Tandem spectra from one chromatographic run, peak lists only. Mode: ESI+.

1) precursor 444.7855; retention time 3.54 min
MZ <- c(110.070, 120.078, 129.101, 136.072, 141.107, 156.012, 158.090, 175.116, 181.136, 183.147, 189.085, 211.141, 221.100, 226.149, 234.122, 237.122, 251.148, 262.141, 271.178, 340.977, 344.193, 358.985)
h <- c(34, 12, 100, 26, 17, 20, 24, 17, 13, 26, 18, 13, 13, 14, 15, 12, 14, 12, 12, 26, 13, 13)

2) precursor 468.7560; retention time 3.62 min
MZ <- c(110.071, 111.072, 129.100, 131.080, 133.060, 157.132, 159.076, 166.061, 178.141, 181.107, 185.115, 209.103, 211.112, 251.148, 266.161, 298.175, 337.198, 361.229, 366.181, 375.220, 435.201, 453.197)
h <- c(100, 20, 65, 79, 49, 29, 27, 19, 18, 36, 77, 56, 18, 24, 36, 18, 16, 18, 17, 20, 18, 18)

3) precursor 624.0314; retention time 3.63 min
MZ <- c(129.102, 289.943, 331.953, 351.958, 353.954, 393.969, 413.975, 415.970, 455.986, 475.992, 477.987, 540.004, 541.007, 558.014, 622.029, 624.032)
h <- c(1, 1, 2, 1, 1, 3, 2, 2, 2, 3, 5, 11, 1, 4, 100, 2)

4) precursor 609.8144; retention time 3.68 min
MZ <- c(110.070, 129.102, 138.065, 156.078, 159.089, 169.095, 173.128, 178.134, 183.149, 206.128, 223.154, 224.157, 227.101, 251.150, 252.154, 255.142, 298.140, 324.148, 423.235, 524.278, 528.237, 558.168)
h <- c(64, 31, 29, 94, 19, 42, 17, 68, 24, 30, 100, 37, 21, 86, 22, 41, 18, 27, 30, 21, 24, 18)

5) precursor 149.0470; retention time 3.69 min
MZ <- c(68.032, 90.905, 100.913, 102.970, 104.985, 105.986, 112.025, 115.004, 116.003, 116.962, 119.852, 121.976, 124.936, 124.989, 132.932, 132.973, 133.017, 134.014, 135.012, 135.102, 138.989, 149.047)
h <- c(10, 15, 11, 18, 11, 8, 8, 26, 6, 9, 11, 7, 6, 7, 7, 8, 100, 13, 10, 8, 9, 15)

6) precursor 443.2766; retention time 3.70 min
MZ <- c(110.072, 129.104, 130.088, 136.078, 140.072, 143.121, 147.116, 157.100, 171.116, 173.131, 183.114, 184.110, 201.126, 202.122, 212.105, 228.138, 242.189, 262.146, 382.215, 414.235, 415.264, 432.253)
h <- c(56, 100, 23, 25, 41, 68, 25, 24, 45, 38, 22, 26, 20, 20, 31, 33, 20, 37, 27, 20, 20, 27)

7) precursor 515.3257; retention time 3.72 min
MZ <- c(110.074, 127.049, 127.090, 141.103, 143.120, 152.075, 171.116, 172.074, 183.150, 186.126, 187.132, 214.122, 226.121, 243.149, 257.165, 271.141, 285.160, 286.157, 339.206, 356.234, 357.236, 384.228)
h <- c(27, 11, 11, 10, 11, 18, 42, 36, 12, 42, 14, 20, 20, 11, 11, 16, 100, 20, 25, 29, 19, 17)

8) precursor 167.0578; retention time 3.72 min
MZ <- c(102.988, 104.982, 115.003, 115.951, 119.002, 120.979, 122.943, 122.986, 124.091, 130.991, 131.882, 133.014, 133.966, 134.019, 135.015, 149.044, 151.027, 152.029, 152.966, 153.021, 164.896, 167.060)
h <- c(7, 4, 17, 6, 4, 10, 4, 6, 9, 5, 4, 77, 4, 14, 7, 16, 100, 12, 5, 10, 5, 9)

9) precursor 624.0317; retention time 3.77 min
MZ <- c(331.952, 351.959, 393.970, 413.975, 415.972, 455.986, 457.980, 475.991, 477.988, 540.005, 541.006, 558.015, 622.029, 624.032)
h <- c(2, 1, 2, 2, 1, 3, 1, 3, 4, 11, 1, 3, 100, 2)

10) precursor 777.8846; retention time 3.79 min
MZ <- c(129.063, 129.103, 133.059, 147.076, 155.081, 171.113, 187.070, 215.104, 227.065, 244.094, 245.077, 262.103, 288.121, 316.112, 317.117, 374.084, 387.150, 388.157, 402.082, 440.251, 441.248, 654.282)
h <- c(19, 22, 51, 18, 18, 21, 24, 19, 87, 42, 35, 23, 42, 100, 18, 29, 45, 24, 38, 38, 18, 21)

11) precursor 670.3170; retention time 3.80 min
MZ <- c(110.071, 129.101, 177.086, 184.105, 201.120, 212.102, 237.134, 272.155, 283.141, 290.165, 308.170, 309.169, 351.203, 352.161, 407.239, 467.186, 490.222, 522.262, 525.734, 526.239, 622.024, 637.288)
h <- c(52, 21, 76, 27, 20, 100, 29, 21, 36, 23, 89, 19, 22, 18, 45, 22, 27, 20, 22, 24, 46, 48)

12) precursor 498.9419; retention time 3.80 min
MZ <- c(110.070, 129.101, 132.101, 145.096, 164.118, 166.061, 167.118, 199.107, 203.138, 209.138, 220.107, 223.155, 227.101, 237.133, 238.135, 240.133, 251.150, 350.218, 352.195, 356.142, 380.194, 451.264)
h <- c(41, 21, 40, 11, 22, 58, 13, 12, 16, 30, 45, 17, 17, 100, 12, 12, 19, 41, 14, 15, 10, 23)

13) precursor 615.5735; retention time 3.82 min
MZ <- c(120.080, 121.082, 129.102, 136.073, 159.075, 183.147, 185.092, 187.070, 198.088, 199.107, 207.114, 209.090, 213.086, 216.096, 219.148, 226.116, 231.097, 235.113, 240.134, 244.129, 329.175, 569.250)
h <- c(79, 17, 100, 25, 23, 18, 20, 25, 15, 16, 15, 15, 20, 15, 18, 32, 15, 24, 24, 26, 16, 23)

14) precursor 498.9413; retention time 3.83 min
MZ <- c(110.070, 129.101, 132.101, 138.067, 145.095, 164.118, 166.060, 199.107, 203.137, 209.139, 220.107, 223.153, 227.102, 237.133, 238.135, 240.133, 251.149, 350.218, 352.200, 356.146, 373.171, 451.265)
h <- c(39, 20, 26, 12, 13, 16, 59, 14, 15, 28, 39, 13, 18, 100, 16, 10, 23, 33, 13, 10, 11, 25)

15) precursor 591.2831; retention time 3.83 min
MZ <- c(110.071, 132.102, 167.081, 184.107, 192.075, 203.138, 209.102, 209.137, 212.102, 237.131, 238.119, 283.135, 284.119, 308.171, 309.174, 351.202, 379.241, 397.206, 407.236, 414.234, 467.186, 523.266)
h <- c(59, 27, 15, 14, 15, 30, 20, 22, 80, 24, 43, 21, 17, 100, 17, 19, 15, 24, 29, 19, 31, 14)

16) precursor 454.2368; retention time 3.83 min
MZ <- c(110.071, 120.080, 138.065, 141.101, 143.118, 156.076, 157.082, 169.096, 199.108, 223.154, 236.150, 237.133, 255.143, 262.128, 268.165, 270.143, 280.139, 281.141, 326.180, 365.229, 393.223, 423.233)
h <- c(73, 46, 8, 20, 9, 91, 9, 29, 8, 15, 8, 7, 17, 20, 8, 8, 100, 10, 8, 14, 25, 11)

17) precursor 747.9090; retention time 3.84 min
MZ <- c(110.071, 129.102, 159.078, 166.061, 171.110, 173.090, 203.139, 209.137, 212.102, 220.106, 227.059, 227.110, 237.134, 251.055, 251.151, 304.181, 350.215, 451.265, 457.194, 502.269, 538.279, 713.405)
h <- c(12, 17, 14, 22, 11, 11, 12, 14, 11, 11, 12, 11, 100, 18, 23, 12, 21, 17, 11, 11, 11, 11)

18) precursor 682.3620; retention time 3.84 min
MZ <- c(110.071, 156.077, 157.085, 169.095, 223.154, 255.143, 256.154, 262.128, 280.139, 281.144, 298.139, 356.166, 360.150, 365.225, 369.213, 393.220, 417.210, 423.233, 424.238, 445.209, 622.026, 662.345)
h <- c(100, 97, 18, 25, 30, 36, 12, 35, 98, 18, 26, 11, 12, 13, 12, 26, 11, 44, 11, 19, 21, 11)

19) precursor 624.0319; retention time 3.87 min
MZ <- c(331.953, 351.960, 393.970, 413.976, 415.972, 455.985, 475.992, 477.988, 540.005, 541.007, 558.015, 622.029, 624.032)
h <- c(2, 1, 3, 1, 2, 2, 3, 6, 11, 1, 4, 100, 2)

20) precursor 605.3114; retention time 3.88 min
MZ <- c(110.071, 129.101, 131.080, 157.059, 159.076, 173.128, 175.069, 187.107, 201.121, 203.065, 227.137, 244.164, 247.128, 272.158, 273.163, 298.139, 316.149, 334.157, 341.177, 359.189, 429.235, 518.276)
h <- c(39, 32, 72, 33, 100, 50, 50, 33, 52, 80, 43, 28, 55, 84, 35, 45, 53, 61, 25, 53, 32, 25)

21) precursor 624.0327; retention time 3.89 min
MZ <- c(331.952, 351.960, 393.969, 413.975, 415.970, 455.986, 457.981, 475.992, 477.989, 540.005, 541.005, 558.014, 622.029, 624.032)
h <- c(2, 1, 3, 2, 2, 2, 1, 2, 4, 11, 1, 4, 100, 2)

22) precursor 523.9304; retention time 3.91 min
MZ <- c(110.070, 111.072, 120.080, 129.101, 130.084, 136.075, 147.113, 166.061, 183.113, 207.120, 235.115, 257.139, 263.100, 284.142, 285.135, 363.696, 364.172, 382.148, 397.680, 400.160, 441.192, 441.700)
h <- c(100, 13, 41, 23, 32, 26, 15, 17, 12, 12, 25, 15, 12, 13, 18, 11, 22, 14, 11, 13, 14, 14)

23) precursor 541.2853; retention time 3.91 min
MZ <- c(110.070, 120.079, 129.101, 136.073, 141.101, 155.095, 156.075, 162.088, 169.097, 207.111, 211.143, 212.142, 221.128, 247.127, 255.033, 255.147, 261.111, 298.141, 363.194, 378.160, 384.826, 423.232)
h <- c(24, 48, 24, 18, 45, 23, 100, 17, 32, 26, 29, 21, 18, 18, 17, 20, 16, 32, 18, 16, 19, 25)

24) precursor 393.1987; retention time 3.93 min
MZ <- c(103.053, 110.071, 111.071, 120.080, 130.085, 138.065, 152.084, 162.101, 167.086, 182.128, 195.086, 197.103, 201.122, 212.117, 225.097, 235.115, 236.115, 307.134, 311.165, 327.165, 329.178, 382.158)
h <- c(20, 81, 9, 100, 10, 12, 12, 12, 9, 14, 11, 12, 10, 12, 12, 18, 13, 11, 16, 11, 11, 9)

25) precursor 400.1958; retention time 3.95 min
MZ <- c(45.935, 98.016, 110.069, 114.965, 115.958, 120.078, 129.101, 130.088, 133.969, 159.093, 201.132, 229.922, 245.932, 288.993, 295.974, 313.325, 333.948, 352.943, 362.106, 393.251, 395.968, 397.973)
h <- c(12, 14, 23, 16, 100, 37, 26, 14, 24, 12, 13, 15, 15, 19, 50, 12, 20, 13, 13, 13, 13, 14)

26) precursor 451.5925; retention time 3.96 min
MZ <- c(103.056, 110.071, 115.083, 120.080, 121.083, 128.104, 129.102, 141.067, 158.091, 159.088, 165.102, 169.098, 181.062, 186.088, 199.177, 214.089, 226.079, 239.146, 275.141, 365.173, 388.837, 411.216)
h <- c(10, 10, 10, 100, 10, 10, 25, 11, 17, 11, 16, 9, 12, 14, 10, 11, 15, 9, 13, 11, 9, 13)

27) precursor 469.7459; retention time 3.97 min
MZ <- c(110.071, 120.079, 129.101, 130.085, 159.063, 169.095, 171.113, 181.111, 183.108, 199.104, 209.102, 227.105, 252.147, 254.142, 262.128, 280.141, 281.142, 308.167, 335.679, 379.212, 393.221, 462.244)
h <- c(100, 45, 19, 19, 18, 45, 21, 19, 20, 20, 50, 21, 23, 18, 33, 51, 17, 28, 20, 20, 28, 18)

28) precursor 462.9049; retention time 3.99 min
MZ <- c(103.054, 110.070, 120.080, 121.086, 129.102, 175.074, 175.116, 183.110, 185.127, 187.105, 192.075, 203.063, 204.134, 207.112, 209.105, 260.083, 285.130, 322.191, 323.199, 329.174, 351.179, 435.209)
h <- c(7, 40, 100, 12, 24, 8, 10, 8, 8, 8, 9, 13, 8, 8, 9, 12, 8, 9, 11, 8, 8, 8)

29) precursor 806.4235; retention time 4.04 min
MZ <- c(110.070, 129.102, 152.070, 157.132, 185.123, 196.075, 197.129, 223.108, 240.130, 243.105, 259.100, 299.173, 310.176, 327.167, 328.199, 354.167, 357.189, 469.271, 558.305, 560.276, 622.026, 806.425)
h <- c(26, 54, 19, 100, 28, 19, 23, 23, 26, 24, 28, 19, 26, 24, 26, 27, 24, 25, 24, 25, 26, 44)

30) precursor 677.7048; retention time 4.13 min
MZ <- c(110.071, 112.038, 130.050, 132.100, 166.060, 184.071, 185.163, 186.123, 199.110, 207.124, 226.081, 227.102, 235.118, 244.093, 266.160, 284.120, 315.164, 343.161, 363.213, 519.796, 650.361, 651.361)
h <- c(42, 42, 29, 30, 26, 29, 24, 37, 27, 36, 93, 30, 100, 53, 29, 36, 25, 45, 27, 38, 28, 30)

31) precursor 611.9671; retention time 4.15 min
MZ <- c(110.071, 120.080, 129.101, 136.076, 147.110, 162.100, 166.058, 207.124, 208.126, 211.143, 235.117, 237.122, 238.128, 265.118, 282.121, 285.136, 370.178, 400.162, 441.204, 442.898, 589.327, 595.305)
h <- c(46, 21, 12, 20, 21, 8, 15, 10, 7, 10, 30, 100, 11, 28, 7, 9, 7, 7, 6, 7, 6, 9)

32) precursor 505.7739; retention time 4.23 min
MZ <- c(110.071, 111.074, 120.079, 125.106, 129.101, 131.047, 131.080, 157.131, 159.075, 166.085, 173.130, 181.105, 200.072, 203.069, 209.102, 223.154, 237.132, 242.143, 246.074, 266.162, 298.140, 316.148)
h <- c(85, 17, 100, 18, 45, 16, 51, 28, 49, 31, 26, 28, 33, 15, 30, 15, 21, 19, 29, 15, 18, 19)

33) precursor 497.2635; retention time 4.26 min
MZ <- c(110.071, 120.080, 129.101, 136.077, 141.102, 162.101, 169.096, 178.133, 181.106, 209.102, 223.154, 224.156, 237.134, 251.149, 282.177, 290.163, 296.133, 298.138, 308.171, 336.170, 405.223, 419.240)
h <- c(100, 63, 19, 11, 31, 11, 57, 25, 17, 39, 97, 12, 14, 62, 11, 12, 10, 28, 14, 14, 16, 18)

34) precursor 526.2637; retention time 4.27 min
MZ <- c(120.079, 129.101, 136.075, 137.076, 157.060, 159.111, 166.085, 171.147, 172.106, 175.072, 175.118, 183.148, 185.090, 189.122, 211.140, 233.124, 268.163, 274.112, 300.122, 343.706, 393.169, 442.275)
h <- c(23, 48, 100, 16, 17, 21, 16, 29, 16, 29, 30, 19, 21, 17, 22, 17, 16, 17, 21, 23, 24, 22)

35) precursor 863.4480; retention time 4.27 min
MZ <- c(101.071, 129.101, 130.103, 171.109, 173.128, 174.126, 182.127, 183.113, 183.149, 199.107, 201.125, 211.142, 243.108, 272.160, 311.164, 325.183, 326.193, 345.219, 373.204, 425.252, 453.240, 770.143)
h <- c(18, 20, 18, 16, 100, 20, 16, 16, 31, 15, 74, 24, 19, 35, 15, 24, 16, 14, 16, 16, 16, 15)

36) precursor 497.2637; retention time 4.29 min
MZ <- c(110.070, 120.081, 129.100, 136.075, 141.102, 159.090, 166.062, 169.096, 178.132, 181.106, 189.118, 199.105, 209.101, 209.138, 223.154, 224.158, 251.149, 298.137, 336.165, 405.226, 419.240, 427.226)
h <- c(100, 47, 19, 20, 14, 14, 13, 34, 23, 10, 10, 10, 39, 12, 65, 10, 63, 18, 15, 15, 10, 13)

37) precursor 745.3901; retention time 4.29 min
MZ <- c(110.070, 120.078, 129.102, 130.065, 136.080, 169.093, 203.134, 209.099, 223.154, 224.157, 251.150, 252.148, 275.173, 298.145, 325.183, 417.214, 468.264, 594.250, 662.351, 664.030, 681.689, 694.393)
h <- c(60, 28, 37, 15, 22, 24, 18, 24, 98, 17, 100, 18, 16, 33, 16, 16, 17, 15, 18, 17, 16, 17)

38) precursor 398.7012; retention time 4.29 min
MZ <- c(113.964, 115.958, 127.089, 129.104, 133.967, 136.078, 152.897, 159.003, 198.134, 228.926, 246.918, 251.115, 269.934, 271.926, 274.975, 288.956, 289.939, 311.947, 329.960, 331.955, 353.954, 375.961)
h <- c(27, 100, 18, 37, 22, 18, 19, 24, 22, 18, 19, 28, 24, 24, 17, 19, 17, 18, 18, 20, 20, 27)

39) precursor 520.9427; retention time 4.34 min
MZ <- c(103.054, 110.070, 120.080, 129.102, 136.086, 141.100, 166.059, 169.096, 178.137, 181.108, 189.119, 192.074, 209.103, 210.105, 240.137, 261.134, 298.141, 308.172, 322.187, 323.187, 405.219, 427.225)
h <- c(18, 92, 74, 32, 25, 38, 39, 40, 14, 45, 14, 25, 100, 18, 20, 16, 23, 18, 64, 27, 16, 26)

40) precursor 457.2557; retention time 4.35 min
MZ <- c(104.053, 110.071, 111.075, 120.079, 129.102, 130.064, 130.082, 143.080, 147.110, 166.061, 173.124, 183.149, 185.092, 191.085, 213.082, 223.154, 226.157, 235.106, 251.150, 283.169, 364.232, 378.127)
h <- c(20, 88, 24, 50, 100, 30, 25, 78, 26, 23, 20, 19, 31, 33, 27, 19, 26, 63, 28, 27, 23, 38)

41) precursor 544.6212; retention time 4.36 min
MZ <- c(110.071, 120.080, 141.102, 169.096, 181.108, 203.116, 209.102, 223.154, 237.133, 251.149, 262.128, 268.164, 280.139, 281.143, 308.170, 336.167, 365.228, 393.224, 394.225, 405.221, 427.229, 476.260)
h <- c(63, 45, 14, 25, 11, 11, 48, 14, 9, 14, 17, 12, 100, 14, 13, 10, 11, 34, 10, 19, 16, 10)

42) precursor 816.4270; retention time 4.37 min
MZ <- c(110.071, 111.073, 138.065, 169.097, 181.111, 209.104, 210.105, 223.154, 236.150, 237.102, 251.150, 262.127, 280.139, 281.144, 365.230, 393.223, 394.221, 427.226, 677.364, 694.394, 751.375, 816.435)
h <- c(32, 8, 8, 9, 15, 10, 9, 14, 8, 10, 14, 10, 100, 22, 17, 37, 10, 16, 7, 9, 7, 14)

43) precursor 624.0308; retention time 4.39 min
MZ <- c(331.952, 351.958, 393.970, 413.976, 415.971, 455.986, 475.992, 477.988, 540.005, 541.006, 558.015, 622.029, 624.031)
h <- c(2, 1, 3, 2, 2, 3, 3, 5, 12, 1, 4, 100, 2)

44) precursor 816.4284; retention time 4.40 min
MZ <- c(110.071, 129.101, 138.060, 157.096, 195.101, 209.101, 210.107, 226.117, 227.114, 251.145, 262.130, 280.139, 281.142, 337.176, 375.211, 393.223, 394.220, 427.222, 444.243, 496.246, 526.296, 814.423)
h <- c(38, 16, 12, 15, 12, 20, 16, 12, 14, 11, 23, 100, 21, 14, 12, 47, 13, 18, 12, 11, 12, 12)

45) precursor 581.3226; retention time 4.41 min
MZ <- c(120.080, 125.071, 136.075, 175.119, 185.164, 186.167, 213.159, 213.188, 214.161, 230.111, 235.144, 243.145, 256.142, 269.125, 284.140, 311.171, 312.233, 344.181, 385.181, 387.194, 390.202, 404.220)
h <- c(10, 11, 45, 16, 93, 11, 100, 12, 16, 15, 16, 10, 18, 10, 19, 12, 21, 18, 10, 11, 11, 12)

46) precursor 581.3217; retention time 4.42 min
MZ <- c(120.081, 125.070, 129.101, 130.062, 136.073, 137.077, 175.119, 185.164, 197.131, 213.158, 214.160, 230.112, 235.145, 236.148, 256.140, 284.137, 285.137, 312.225, 344.183, 344.681, 404.227, 466.288)
h <- c(12, 9, 22, 10, 21, 12, 16, 82, 10, 100, 18, 10, 17, 10, 21, 11, 10, 28, 32, 10, 11, 10)

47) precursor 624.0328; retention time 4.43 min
MZ <- c(331.953, 351.957, 393.969, 413.974, 415.972, 455.985, 475.991, 477.987, 540.005, 541.007, 558.015, 622.029, 624.032)
h <- c(2, 1, 3, 2, 3, 3, 3, 5, 11, 1, 4, 100, 2)

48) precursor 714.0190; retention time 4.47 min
MZ <- c(120.081, 129.101, 201.120, 207.110, 213.085, 226.154, 235.107, 240.131, 246.181, 249.123, 250.125, 277.119, 278.121, 284.124, 320.123, 346.138, 355.197, 364.148, 407.154, 471.327, 578.313, 642.388)
h <- c(100, 22, 15, 44, 36, 67, 26, 22, 19, 84, 18, 50, 18, 32, 31, 23, 26, 20, 22, 34, 16, 23)

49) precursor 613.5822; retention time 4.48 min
MZ <- c(102.053, 110.071, 129.102, 140.068, 167.093, 169.096, 173.128, 183.148, 186.122, 188.069, 195.085, 196.108, 225.125, 228.130, 230.115, 240.094, 240.134, 242.148, 287.168, 296.135, 326.175, 538.260)
h <- c(20, 43, 100, 18, 36, 17, 23, 54, 33, 21, 19, 17, 22, 20, 20, 22, 20, 27, 22, 19, 24, 19)

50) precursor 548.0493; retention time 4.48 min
MZ <- c(110.071, 120.082, 129.102, 130.084, 136.074, 169.096, 169.134, 181.106, 185.164, 187.142, 189.085, 197.129, 212.144, 215.139, 240.133, 263.127, 280.990, 296.133, 320.161, 365.225, 393.222, 466.273)
h <- c(72, 60, 100, 25, 87, 44, 27, 28, 52, 32, 28, 26, 26, 48, 31, 26, 28, 26, 56, 31, 27, 28)

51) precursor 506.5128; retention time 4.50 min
MZ <- c(110.070, 112.087, 120.081, 121.083, 129.103, 143.117, 169.095, 173.124, 176.106, 181.110, 183.149, 209.103, 211.141, 229.118, 236.149, 262.130, 263.130, 280.140, 281.145, 309.165, 393.226, 445.169)
h <- c(100, 16, 67, 22, 23, 19, 21, 25, 25, 29, 17, 19, 16, 21, 24, 31, 17, 42, 26, 20, 33, 17)

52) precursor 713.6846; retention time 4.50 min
MZ <- c(110.073, 120.080, 129.103, 141.106, 155.081, 169.130, 185.094, 199.105, 213.085, 226.153, 249.121, 269.131, 277.118, 313.175, 320.120, 383.191, 389.182, 449.142, 471.327, 485.207, 515.293, 578.807)
h <- c(36, 100, 42, 29, 27, 23, 34, 21, 38, 28, 73, 26, 50, 24, 24, 31, 22, 20, 41, 21, 21, 32)

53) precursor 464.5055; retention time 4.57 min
MZ <- c(103.052, 110.071, 120.080, 129.102, 155.116, 157.060, 171.114, 177.027, 180.976, 187.108, 204.131, 207.134, 209.103, 210.162, 223.111, 223.153, 226.106, 230.072, 251.152, 282.174, 357.258, 398.729)
h <- c(16, 48, 100, 27, 23, 22, 19, 18, 16, 22, 18, 15, 32, 22, 19, 15, 16, 15, 35, 18, 17, 16)

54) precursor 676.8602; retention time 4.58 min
MZ <- c(110.073, 120.081, 121.082, 129.102, 136.071, 141.102, 152.057, 159.090, 166.058, 169.096, 181.107, 183.145, 188.148, 212.144, 226.154, 227.103, 298.137, 377.232, 411.222, 427.224, 428.234, 445.204)
h <- c(43, 25, 27, 100, 38, 43, 27, 28, 31, 63, 50, 40, 25, 25, 24, 26, 27, 26, 33, 43, 25, 28)

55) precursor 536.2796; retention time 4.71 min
MZ <- c(104.053, 110.070, 120.080, 129.101, 130.085, 158.094, 171.111, 181.095, 201.124, 206.100, 207.109, 233.164, 245.128, 248.160, 251.120, 252.122, 279.116, 282.144, 330.182, 349.206, 446.257, 447.264)
h <- c(23, 13, 52, 33, 12, 15, 13, 16, 13, 54, 18, 18, 17, 41, 100, 13, 25, 13, 15, 15, 63, 14)

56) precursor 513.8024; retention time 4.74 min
MZ <- c(110.071, 120.079, 129.106, 133.084, 136.034, 156.077, 159.113, 166.058, 166.088, 184.108, 189.129, 199.104, 210.068, 219.141, 237.138, 246.128, 251.099, 272.200, 365.144, 427.228, 455.241, 462.732)
h <- c(35, 65, 41, 100, 33, 56, 59, 52, 67, 31, 31, 50, 43, 46, 46, 33, 34, 47, 38, 38, 36, 33)

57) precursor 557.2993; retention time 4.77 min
MZ <- c(110.071, 120.080, 129.102, 147.115, 185.165, 187.106, 200.138, 209.103, 212.090, 214.165, 223.154, 226.152, 235.108, 251.149, 255.112, 260.088, 322.181, 327.167, 363.171, 378.239, 450.238, 466.249)
h <- c(53, 100, 35, 18, 86, 18, 19, 26, 26, 25, 18, 18, 27, 26, 20, 19, 17, 22, 27, 18, 17, 17)

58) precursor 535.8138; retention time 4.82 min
MZ <- c(120.081, 129.100, 133.085, 138.077, 143.114, 166.086, 177.111, 185.125, 192.092, 219.141, 231.101, 240.079, 241.096, 242.137, 269.175, 284.198, 446.920, 464.769, 470.228, 478.244, 498.214, 507.311)
h <- c(61, 69, 100, 28, 46, 34, 56, 32, 28, 29, 30, 42, 29, 28, 32, 37, 33, 39, 30, 30, 32, 33)

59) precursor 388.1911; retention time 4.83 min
MZ <- c(97.971, 103.053, 110.071, 111.072, 115.958, 120.080, 121.083, 131.052, 144.088, 162.104, 166.059, 172.053, 207.125, 212.113, 235.117, 236.124, 257.137, 269.178, 285.130, 289.003, 382.153, 382.182)
h <- c(14, 21, 76, 24, 14, 100, 19, 12, 15, 28, 40, 14, 41, 22, 76, 13, 42, 14, 20, 12, 15, 17)

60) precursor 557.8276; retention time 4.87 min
MZ <- c(102.068, 120.083, 129.103, 133.088, 140.070, 144.077, 146.097, 161.067, 166.087, 173.127, 177.111, 186.101, 187.105, 188.103, 211.147, 284.178, 388.116, 428.239, 431.771, 507.279, 525.289, 543.904)
h <- c(34, 43, 46, 100, 36, 75, 30, 28, 70, 28, 80, 33, 27, 28, 32, 28, 29, 33, 30, 34, 50, 30)

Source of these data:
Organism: Homo sapiens
Acquired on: maXis
Sample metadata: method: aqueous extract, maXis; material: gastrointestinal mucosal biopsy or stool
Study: Human dataset
MassIVE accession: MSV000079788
